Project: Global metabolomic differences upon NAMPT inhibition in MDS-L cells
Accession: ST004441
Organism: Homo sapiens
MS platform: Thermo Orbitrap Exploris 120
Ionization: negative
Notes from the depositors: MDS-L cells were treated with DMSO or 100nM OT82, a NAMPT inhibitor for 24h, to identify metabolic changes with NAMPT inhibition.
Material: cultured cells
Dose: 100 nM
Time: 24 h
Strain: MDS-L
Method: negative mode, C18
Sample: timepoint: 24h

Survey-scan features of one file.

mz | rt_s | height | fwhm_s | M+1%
772.951 | 50 | 9.6e4 | 2 | -
825.976 | 51 | 3.0e5 | 5 | -
669.957 | 51 | 2.8e5 | 3 | -
874.966 | 51 | 1.5e5 | 5 | -
613.960 | 51 | 1.4e5 | 2 | -
538.975 | 51 | 1.4e5 | 8 | -
628.966 | 51 | 1.4e5 | 2 | -
544.941 | 51 | 1.1e5 | 3 | -
332.003 | 51 | 9.6e4 | 3 | -
900.929 | 51 | 8.7e4 | 2 | -
494.995 | 51 | 7.9e4 | 2 | -
811.951 | 51 | 1.6e5 | 4 | -
689.952 | 51 | 1.5e5 | 2 | -
950.927 | 51 | 1.3e5 | 6 | -
730.929 | 51 | 1.2e5 | 2 | -
673.973 | 51 | 1.1e5 | 2 | -
418.974 | 51 | 1.0e5 | 4 | -
576.952 | 51 | 2.8e5 | 6 | -
688.944 | 51 | 1.8e5 | 5 | -
722.939 | 51 | 1.5e5 | 1 | -
73.030 | 51 | 1.1e5 | 5 | -
374.969 | 51 | 1.1e5 | 2 | -
481.983 | 51 | 1.0e5 | 3 | -
524.938 | 51 | 1.0e5 | 1 | -
812.931 | 51 | 9.2e4 | 2 | -
618.936 | 51 | 9.2e4 | 2 | -
479.978 | 51 | 8.3e4 | 3 | -
198.976 | 51 | 7.1e4 | 3 | -
741.958 | 51 | 6.9e4 | 1 | -
598.955 | 51 | 2.7e5 | 6 | -
696.932 | 51 | 1.8e5 | 2 | -
648.951 | 51 | 1.4e5 | 2 | -
640.936 | 51 | 1.2e5 | 2 | -
606.941 | 51 | 1.2e5 | 4 | -
536.933 | 51 | 1.0e5 | 3 | -
818.927 | 51 | 9.8e4 | 3 | -
616.945 | 51 | 9.5e4 | 2 | -
764.919 | 51 | 6.5e4 | 2 | -
426.961 | 52 | 3.6e5 | 6 | -
614.928 | 52 | 1.3e5 | 2 | -
566.923 | 52 | 1.0e5 | 2 | -
698.947 | 52 | 8.7e4 | 2 | -
548.957 | 52 | 2.4e5 | 2 | -
518.967 | 52 | 2.1e5 | 7 | -
494.949 | 52 | 1.7e5 | 7 | -
436.964 | 52 | 1.7e5 | 4 | -
320.971 | 52 | 1.6e5 | 3 | -
412.946 | 52 | 1.2e5 | 4 | -
466.954 | 52 | 1.2e5 | 3 | -
173.104 | 52 | 1.1e5 | 6 | -
382.956 | 52 | 1.0e5 | 5 | -
462.938 | 52 | 8.8e4 | 1 | -
736.924 | 52 | 7.3e4 | 2 | -
124.040 | 52 | 7.0e4 | 7 | -
672.944 | 52 | 6.1e4 | 1 | -
572.918 | 52 | 5.3e4 | 2 | -
386.943 | 52 | 2.3e5 | 3 | -
142.975 | 52 | 1.8e5 | 7 | -
346.974 | 52 | 1.7e5 | 8 | -
298.932 | 52 | 1.4e5 | 5 | -
464.959 | 52 | 1.4e5 | 2 | -
171.027 | 52 | 1.1e5 | 2 | -
584.939 | 52 | 1.0e5 | 2 | -
484.920 | 52 | 1.0e5 | 3 | -
508.939 | 52 | 8.1e4 | 2 | -
704.919 | 52 | 7.2e4 | 2 | -
556.944 | 52 | 7.0e4 | 3 | -
532.926 | 52 | 6.9e4 | 3 | -
402.917 | 52 | 6.6e4 | 4 | -
255.108 | 52 | 6.5e4 | 3 | -
122.025 | 52 | 6.4e4 | 2 | -
600.913 | 52 | 5.8e4 | 2 | -
234.981 | 52 | 5.4e4 | 3 | -
378.956 | 52 | 5.4e4 | 1 | -
191.056 | 52 | 4.4e4 | 2 | -
152.978 | 52 | 4.2e4 | 5 | -
344.958 | 53 | 3.2e5 | 3 | -
262.955 | 53 | 2.8e5 | 4 | -
516.952 | 53 | 1.5e5 | 3 | -
534.941 | 53 | 9.6e4 | 3 | -
372.927 | 53 | 7.9e4 | 4 | -
196.983 | 53 | 7.6e4 | 4 | -
179.056 | 53 | 7.1e4 | 2 | -
654.921 | 53 | 5.9e4 | 2 | -
340.916 | 53 | 5.8e4 | 2 | -
622.916 | 53 | 5.7e4 | 1 | -
524.913 | 53 | 5.3e4 | 2 | -
388.959 | 53 | 4.5e4 | 3 | -
510.923 | 53 | 3.8e4 | 1 | -
127.038 | 53 | 3.7e4 | 3 | -
314.969 | 53 | 3.5e5 | 4 | 11
452.938 | 53 | 6.7e4 | 3 | -
474.941 | 53 | 6.5e4 | 3 | -
306.937 | 53 | 4.4e4 | 4 | -
492.907 | 53 | 4.3e4 | 4 | -
470.904 | 53 | 4.0e4 | 3 | -
560.894 | 53 | 4.0e4 | 2 | -
542.928 | 53 | 3.0e4 | 3 | -
103.040 | 53 | 2.8e5 | 7 | -
434.949 | 53 | 1.5e5 | 3 | -
